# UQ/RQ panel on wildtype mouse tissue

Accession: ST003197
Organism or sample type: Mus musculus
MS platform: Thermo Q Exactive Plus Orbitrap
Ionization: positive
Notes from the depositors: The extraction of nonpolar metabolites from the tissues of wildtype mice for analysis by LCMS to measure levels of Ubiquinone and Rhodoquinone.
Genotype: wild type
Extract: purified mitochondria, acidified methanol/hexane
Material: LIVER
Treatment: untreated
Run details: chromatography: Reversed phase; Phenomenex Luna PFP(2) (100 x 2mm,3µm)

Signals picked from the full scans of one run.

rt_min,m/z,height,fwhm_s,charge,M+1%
9.85,892.381,2.0e4,4,-,-
9.85,904.420,2.0e4,2,-,-
9.85,952.318,1.8e4,1,-,-
9.85,829.419,2.5e4,2,-,-
9.85,785.486,1.7e4,2,-,-
9.85,951.325,1.9e4,2,-,-
9.85,898.477,1.9e4,6,-,-
9.86,772.559,1.9e4,1,-,-
9.86,900.553,1.5e4,1,-,-
9.86,870.457,2.8e4,3,-,-
9.86,850.454,2.6e4,2,-,-
9.86,868.455,2.6e4,1,-,-
9.86,766.816,1.9e4,1,-,-
9.86,942.333,1.6e4,2,-,-
9.86,935.363,1.6e4,2,-,-
9.86,912.386,1.8e4,2,-,-
9.86,790.985,1.6e4,2,-,-
9.86,887.433,2.0e4,4,-,-
9.86,888.433,1.8e4,3,-,-
9.86,818.944,1.7e4,5,-,-
9.87,967.352,2.0e4,3,-,-
9.87,970.343,1.9e4,4,-,-
9.87,726.511,1.7e4,5,-,-
9.87,932.437,1.5e4,2,-,-
9.87,798.491,1.5e4,2,-,-
9.87,832.440,3.5e4,4,-,-
9.87,867.437,3.1e4,4,-,-
9.87,915.448,2.2e4,7,-,-
9.87,941.481,1.9e4,6,-,-
9.87,765.295,5.4e4,1,-,-
9.87,760.603,3.3e4,2,-,-
9.87,891.472,2.2e4,1,-,-
9.87,928.347,2.1e4,2,-,-
9.87,906.443,1.7e4,3,-,-
9.88,835.449,1.7e4,2,-,-
9.88,955.346,2.1e4,1,-,-
9.88,779.486,2.0e4,2,-,-
9.88,958.340,1.9e4,3,-,-
9.88,965.372,1.7e4,1,-,-
9.88,828.493,2.7e4,3,-,-
9.88,986.300,2.2e4,3,-,-
9.88,871.461,1.9e4,6,-,-
9.88,836.425,1.9e4,2,-,-
9.89,936.354,2.3e4,8,-,-
9.89,844.450,4.9e4,15,-,-
9.89,832.454,3.6e4,2,-,-
9.89,900.554,1.7e4,3,-,-
9.90,702.515,1.8e4,7,-,-
9.90,912.416,1.7e4,1,-,-
9.90,949.323,2.1e4,3,-,-
9.90,917.443,1.9e4,2,-,-
9.90,896.463,1.5e4,2,-,-
9.90,651.524,3.5e4,15,1,29
9.90,836.561,3.4e4,10,-,-
9.90,889.437,2.1e4,3,-,-
9.90,785.485,1.5e4,2,-,-
9.91,934.362,2.8e4,12,1,55
9.91,964.353,2.5e4,7,-,-
9.91,981.292,1.6e4,2,-,-
9.91,954.345,2.2e4,5,1,79
9.91,984.301,1.9e4,1,-,-
9.91,940.367,1.7e4,6,-,-
9.92,945.323,1.9e4,2,-,-
9.92,966.373,1.5e4,2,-,-
9.92,794.434,1.7e4,5,-,-
9.92,778.542,1.8e4,2,-,-
9.93,834.482,2.8e4,4,-,-
9.93,964.368,2.2e4,7,-,-
9.93,877.545,4.4e4,1,-,-
9.93,832.440,3.5e4,1,-,-
9.93,760.604,3.4e4,2,-,-
9.93,829.466,1.8e4,2,-,-
9.93,903.421,1.7e4,4,-,-
9.93,904.425,1.7e4,8,-,-
9.93,828.510,3.2e4,2,-,-
9.93,766.816,1.7e4,4,-,-
9.93,965.375,1.5e4,2,-,-
9.94,885.431,3.4e4,4,-,-
9.94,927.426,2.8e4,5,-,-
9.94,902.398,2.4e4,2,-,-
9.94,905.438,2.3e4,3,-,-
9.94,948.324,1.9e4,1,-,-
9.94,917.449,1.5e4,2,-,-
9.94,956.343,1.8e4,2,-,-
9.95,891.473,2.9e4,5,-,-
9.95,826.474,1.7e4,2,-,-
9.95,785.482,1.9e4,3,-,-
9.95,905.448,1.9e4,3,-,-
9.96,765.751,5.5e4,3,-,-
9.96,796.999,2.2e4,6,-,-
9.96,833.440,1.9e4,4,-,-
9.96,778.543,1.5e4,1,-,-
9.96,828.499,3.7e4,4,-,-
9.96,832.450,2.8e4,1,-,-
9.96,790.841,2.4e4,1,-,-
9.96,900.552,1.9e4,3,-,-
9.97,878.566,2.0e4,6,-,-
9.97,874.487,1.6e4,3,-,-
9.97,904.587,2.3e4,9,-,-
9.97,902.415,1.9e4,2,1,73
